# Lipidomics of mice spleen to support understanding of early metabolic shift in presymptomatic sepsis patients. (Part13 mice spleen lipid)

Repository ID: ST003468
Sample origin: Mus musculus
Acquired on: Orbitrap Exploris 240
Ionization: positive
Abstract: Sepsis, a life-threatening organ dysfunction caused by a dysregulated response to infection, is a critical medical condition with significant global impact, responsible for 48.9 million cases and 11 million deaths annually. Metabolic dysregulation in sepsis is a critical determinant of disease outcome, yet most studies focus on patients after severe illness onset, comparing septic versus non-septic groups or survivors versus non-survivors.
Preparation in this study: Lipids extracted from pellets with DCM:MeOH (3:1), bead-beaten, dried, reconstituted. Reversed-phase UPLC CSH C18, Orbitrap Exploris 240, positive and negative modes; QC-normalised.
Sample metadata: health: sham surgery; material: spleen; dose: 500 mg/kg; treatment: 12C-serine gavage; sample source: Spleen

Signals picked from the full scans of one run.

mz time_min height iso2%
824.473 7.92 2.9e5 -
843.635 7.92 2.7e5 -
774.545 7.93 3.7e5 -
640.587 7.93 3.2e5 -
842.631 7.93 2.7e5 -
411.770 7.93 2.1e5 -
864.527 7.93 2.1e5 -
846.456 7.95 2.8e5 -
723.564 7.98 2.9e5 -
814.568 7.98 2.3e5 -
214.918 7.99 2.1e5 -
748.529 8.00 4.4e5 -
432.280 8.00 2.5e5 -
768.588 8.00 2.1e5 -
389.397 8.01 3.3e5 -
860.616 8.02 1.0e6 -
760.202 8.02 4.9e5 -
720.595 8.02 3.3e5 -
996.307 8.02 2.5e5 -
288.922 8.02 2.1e5 -
482.405 8.03 3.8e5 -
282.905 8.03 2.4e5 -
815.214 8.04 1.5e6 -
747.170 8.04 4.6e5 -
855.250 8.04 3.6e5 -
297.083 8.04 3.6e5 -
274.274 8.04 2.9e5 -
890.232 8.05 2.4e6 -
889.232 8.05 2.3e6 -
816.214 8.05 1.3e6 -
225.043 8.05 8.1e5 -
231.064 8.05 4.2e5 -
227.022 8.05 3.8e5 -
304.300 8.05 3.7e5 -
1222.199 8.05 3.4e5 -
355.070 8.07 2.2e6 25
359.028 8.07 1.8e6 19
268.978 8.07 1.3e6 -
817.214 8.07 1.1e6 -
892.234 8.07 1.0e6 -
653.124 8.07 9.0e5 -
285.010 8.07 8.8e5 -
371.101 8.07 8.6e5 -
429.089 8.07 7.8e5 -
231.071 8.07 7.1e5 -
654.126 8.07 6.2e5 -
308.026 8.07 5.6e5 -
231.571 8.07 5.1e5 -
909.246 8.07 4.7e5 -
1024.340 8.07 3.9e5 -
892.295 8.07 3.6e5 -
950.283 8.07 3.6e5 -
227.451 8.07 3.4e5 -
239.149 8.07 2.7e5 -
926.172 8.08 2.1e6 -
744.175 8.08 1.7e6 -
965.297 8.08 1.6e6 -
938.286 8.08 1.0e6 93
878.283 8.08 9.4e5 -
655.122 8.08 5.4e5 -
445.120 8.08 5.2e5 -
231.321 8.08 5.1e5 -
907.316 8.08 4.2e5 -
906.313 8.08 3.9e5 -
231.564 8.08 3.7e5 -
231.820 8.08 3.3e5 -
743.174 8.09 2.2e6 -
299.062 8.09 1.7e6 -
951.281 8.09 1.6e6 -
203.086 8.09 1.3e6 -
745.175 8.09 1.3e6 -
804.490 8.09 5.1e5 -
223.064 8.09 4.4e5 -
281.051 8.09 4.1e5 -
231.314 8.09 3.8e5 -
269.978 8.09 2.7e5 -
891.231 8.10 2.0e6 -
833.224 8.10 8.0e5 -
834.225 8.10 7.5e5 41
341.018 8.10 3.0e5 -
512.416 8.11 2.7e5 -
396.420 8.11 2.7e5 -
906.607 8.13 7.4e5 -
440.358 8.13 2.6e5 -
788.517 8.14 9.8e5 -
702.213 8.14 3.8e5 -
810.502 8.14 2.8e5 -
282.905 8.14 2.3e5 -
701.234 8.15 3.6e5 -
239.149 8.15 2.1e5 -
796.584 8.16 1.4e6 -
907.612 8.16 4.5e5 -
636.556 8.16 3.9e5 -
628.195 8.16 2.8e5 -
744.260 8.16 2.6e5 -
873.160 8.17 2.0e6 -
817.193 8.17 1.8e6 -
874.161 8.17 1.8e6 -
791.571 8.17 6.1e5 -
866.246 8.17 3.4e5 -
389.397 8.17 3.3e5 -
837.565 8.17 2.9e5 -
570.458 8.17 2.2e5 -
857.186 8.19 2.4e6 69
818.194 8.19 1.7e6 37
875.159 8.19 1.7e6 32
745.152 8.19 4.5e5 -
580.494 8.19 3.7e5 -
746.154 8.19 3.6e5 -
878.244 8.19 2.4e5 -
228.105 8.20 2.4e5 -
879.244 8.21 3.0e5 -
868.245 8.21 2.5e5 -
747.153 8.22 2.7e5 -
798.592 8.22 2.6e5 -
868.537 8.23 2.1e5 -
738.505 8.24 5.5e5 -
832.582 8.25 7.8e5 -
761.203 8.25 2.3e5 -
830.566 8.25 2.3e5 -
792.554 8.26 1.4e6 -
840.588 8.26 5.3e5 -
1164.138 8.26 4.3e5 -
1220.199 8.26 4.1e5 73
806.567 8.27 2.2e6 -
822.540 8.27 5.1e5 21
647.458 8.27 3.4e5 -
788.556 8.28 6.4e5 -
744.195 8.28 2.8e5 -
719.533 8.28 2.7e5 -
821.617 8.29 7.8e5 27
1106.170 8.29 3.6e5 -
741.195 8.30 1.0e6 -
742.196 8.30 7.7e5 -
1104.171 8.30 3.1e5 -
820.278 8.30 2.9e5 -
743.195 8.32 6.0e5 -
1496.048 8.32 3.2e5 44
910.632 8.32 2.8e5 -
770.510 8.33 2.1e6 14
786.477 8.33 7.2e5 26
371.240 8.33 5.0e5 -
854.461 8.33 4.5e5 -
832.477 8.33 2.5e5 -
804.264 8.34 8.9e5 60
911.219 8.34 5.7e5 -
818.279 8.34 4.8e5 -
792.493 8.34 4.3e5 -
910.218 8.35 6.0e5 -
700.235 8.36 1.2e6 49
967.289 8.36 2.4e5 -
546.486 8.36 2.1e5 -
860.617 8.37 1.0e6 -
524.504 8.37 3.1e5 -
506.493 8.37 2.9e5 -
913.208 8.38 3.4e5 -
861.620 8.40 5.7e5 -
968.258 8.41 2.6e5 93
836.198 8.45 2.1e5 70
764.521 8.47 2.8e5 -
638.270 8.48 1.1e6 36
778.538 8.48 5.0e5 -
836.542 8.48 2.3e5 -
838.560 8.49 6.8e5 16
814.560 8.50 2.4e6 14
792.553 8.50 1.2e6 17
796.528 8.54 4.1e5 18
844.622 8.57 2.7e5 -
596.169 8.58 1.4e6 40
822.599 8.64 7.0e5 15
779.614 8.65 4.4e5 -
724.528 8.66 4.5e5 -
742.575 8.67 5.8e5 -
791.577 8.67 4.4e5 -
982.185 8.69 6.5e5 81
790.572 8.70 8.5e5 -
954.154 8.71 1.4e6 87
1010.216 8.71 7.5e5 78
996.201 8.71 3.2e5 79
910.218 8.73 3.3e5 86
852.230 8.74 2.8e5 71
700.235 8.75 8.8e5 51
875.182 8.76 2.3e5 -
711.566 8.84 4.7e5 -
878.559 8.85 2.9e5 -
932.623 8.87 5.1e5 20
795.512 8.87 2.4e5 -
766.538 8.88 1.2e6 -
742.538 8.90 1.8e6 -
832.566 8.90 4.3e5 -
674.512 8.91 2.7e5 -
1134.200 8.94 4.2e5 -
660.556 8.95 4.9e5 -
637.481 8.96 9.9e5 13
797.616 8.97 2.0e6 -
1104.171 8.97 1.8e6 101
632.525 8.97 1.3e6 11
653.454 8.97 1.2e6 12
1160.232 8.97 7.1e5 -
800.559 8.97 6.9e5 21
768.494 8.97 5.3e5 -
794.528 8.97 2.5e5 -
674.573 8.97 2.2e5 -
762.476 8.98 1.1e6 15
798.600 8.98 8.9e5 -
830.462 8.98 5.0e5 -
908.613 8.98 2.4e5 -
809.484 8.98 2.4e5 -
1132.202 8.99 4.4e5 -
236.168 8.99 2.7e5 -
1448.049 9.00 1.5e6 45
777.439 9.00 2.3e5 -
1470.029 9.00 2.3e5 -
892.432 9.01 2.4e5 -
832.584 9.02 2.1e6 -
727.537 9.02 1.4e6 -
371.241 9.02 5.5e5 -
724.443 9.02 4.5e5 -
808.480 9.02 4.2e5 -
831.465 9.02 2.5e5 -
848.557 9.04 5.6e5 -
842.605 9.04 2.7e5 -
1072.233 9.05 2.1e5 -
1102.265 9.05 2.0e5 -
753.587 9.06 1.2e6 14
766.573 9.06 1.2e6 -
968.296 9.06 2.3e5 -
283.175 9.06 2.2e5 -
856.583 9.07 2.0e6 18
983.313 9.07 6.5e5 48
929.246 9.07 6.3e5 -
982.312 9.07 6.3e5 -
872.557 9.07 5.8e5 -
1044.203 9.08 9.8e5 -
954.283 9.08 5.3e5 94
715.252 9.08 4.9e5 -
1100.267 9.08 2.9e5 -
702.213 9.09 2.8e5 -
969.300 9.09 2.7e5 -
802.161 9.09 2.5e5 -
730.541 9.09 2.3e5 -
891.211 9.10 1.5e6 53
927.252 9.10 1.3e6 -
928.249 9.10 1.2e6 -
716.249 9.10 4.2e5 -
1045.204 9.11 9.9e5 -
714.250 9.11 8.7e5 -
1047.201 9.11 6.3e5 -
1474.064 9.11 4.7e5 -
1458.087 9.12 1.5e6 36
769.554 9.13 9.7e5 -
793.555 9.13 6.1e5 -
783.575 9.13 4.9e5 -
961.528 9.13 4.6e5 -
792.624 9.14 5.0e5 -
1155.820 9.14 3.5e5 -
1046.204 9.16 1.2e6 -
1123.832 9.16 9.9e5 -
1488.109 9.16 8.2e5 -
227.449 9.16 3.5e5 -
754.046 9.17 2.2e6 -
768.552 9.17 1.8e6 -
824.543 9.17 1.5e6 -
807.661 9.17 1.2e6 -
1491.117 9.17 1.1e6 -
792.554 9.17 1.0e6 -
893.541 9.17 8.0e5 -
788.038 9.17 7.6e5 -
886.513 9.17 5.9e5 -
788.496 9.17 4.4e5 -
526.431 9.17 4.0e5 -
791.056 9.17 3.3e5 -
818.524 9.18 2.1e6 22
757.052 9.18 1.6e6 -
1112.338 9.18 1.5e6 -
203.086 9.18 1.5e6 -
1146.328 9.18 1.3e6 -
755.542 9.18 1.2e6 -
1120.321 9.18 1.2e6 -
1128.815 9.18 9.0e5 -
1479.621 9.18 8.8e5 -
918.523 9.18 8.0e5 -
386.762 9.18 7.7e5 -
770.561 9.18 5.6e5 -
1131.823 9.18 5.3e5 -
424.364 9.18 3.0e5 -
745.558 9.19 2.3e6 -
1185.308 9.19 1.0e6 -
841.527 9.19 8.5e5 -
762.543 9.19 7.7e5 -
1123.334 9.19 7.4e5 -
1154.316 9.19 5.6e5 -
1487.607 9.19 5.4e5 -
840.523 9.19 4.0e5 -
1490.111 9.20 1.4e6 -
854.516 9.20 5.4e5 -
757.521 9.20 3.5e5 -
227.453 9.20 2.1e5 -
761.533 9.21 8.0e5 -
825.544 9.21 7.2e5 -
814.513 9.21 6.5e5 -
1128.313 9.21 6.4e5 -
736.509 9.21 6.0e5 -
755.047 9.21 5.1e5 -
735.708 9.21 4.8e5 -
739.586 9.21 4.5e5 -
802.541 9.21 4.0e5 -
822.626 9.22 7.7e5 -
839.625 9.22 5.2e5 -
793.625 9.22 4.0e5 -
468.389 9.22 3.0e5 -
787.539 9.23 7.6e5 -
490.425 9.24 1.3e6 -
473.399 9.24 5.8e5 -
772.612 9.25 2.0e6 -
890.529 9.25 6.8e5 -
595.246 9.27 3.4e5 -
862.553 9.27 3.2e5 -
792.588 9.28 7.9e5 -
518.458 9.28 4.7e5 -
532.473 9.28 3.3e5 -
702.213 9.28 2.6e5 -
547.492 9.28 2.2e5 -
368.425 9.29 2.3e5 -
776.233 9.29 2.1e5 -
596.243 9.29 2.1e5 -
594.242 9.30 5.7e5 -
1494.151 9.31 4.4e5 -
759.070 9.31 3.1e5 -
770.062 9.32 4.0e5 -
766.549 9.32 3.8e5 -
563.466 9.32 2.1e5 -
776.559 9.33 2.2e6 -
1215.746 9.33 8.2e5 41
1194.818 9.34 1.4e6 35
1199.772 9.34 3.1e5 -
1222.847 9.35 3.7e5 51
1236.857 9.35 2.7e5 -
777.561 9.36 1.1e6 -
767.051 9.36 2.9e5 -
763.234 9.36 2.9e5 -
846.637 9.38 2.1e5 -
862.634 9.39 1.3e6 17
734.502 9.39 4.3e5 -
440.358 9.39 2.2e5 -
760.238 9.41 6.7e5 46
222.112 9.41 2.7e5 -
932.518 9.42 2.1e5 -
760.443 9.43 4.4e5 -
867.543 9.43 3.9e5 -
846.543 9.43 2.2e5 -
706.574 9.44 1.6e6 -
834.219 9.44 7.6e5 64
919.558 9.44 4.3e5 -
913.528 9.44 2.7e5 -
974.500 9.44 2.4e5 -
844.537 9.45 1.2e6 -
944.539 9.45 5.8e5 -
977.515 9.45 2.7e5 -
916.548 9.46 6.7e5 31
783.066 9.46 6.3e5 -
819.635 9.46 5.2e5 -
833.672 9.46 4.7e5 -
814.053 9.46 2.7e5 -
722.508 9.46 2.6e5 -
868.547 9.46 2.5e5 -
912.529 9.47 5.0e5 -
818.641 9.47 4.3e5 -
1185.856 9.47 3.6e5 -
1159.348 9.47 2.2e5 -
687.499 9.47 2.2e5 -
748.529 9.47 2.1e5 -
757.621 9.48 1.1e6 18
399.770 9.48 7.7e5 -
1105.168 9.48 7.3e5 -
845.540 9.48 6.1e5 -
1104.172 9.48 5.8e5 -
771.573 9.48 4.9e5 -
731.543 9.48 3.0e5 -
464.749 9.48 2.6e5 -
817.069 9.48 2.2e5 -
779.559 9.49 6.1e5 -
814.554 9.49 3.5e5 -
1162.235 9.49 3.1e5 -
834.679 9.49 2.7e5 -
1161.237 9.49 2.5e5 -
829.559 9.49 2.4e5 -
765.597 9.49 2.4e5 -
776.234 9.49 2.3e5 -
1106.171 9.51 9.2e5 46
850.556 9.51 7.9e5 -
892.215 9.51 5.5e5 -
761.470 9.51 4.7e5 -
920.561 9.51 3.4e5 -
880.534 9.51 3.1e5 -
813.550 9.51 2.9e5 -
803.162 9.51 2.8e5 -
931.250 9.51 2.7e5 -
845.291 9.51 2.4e5 -
849.312 9.52 6.7e5 -
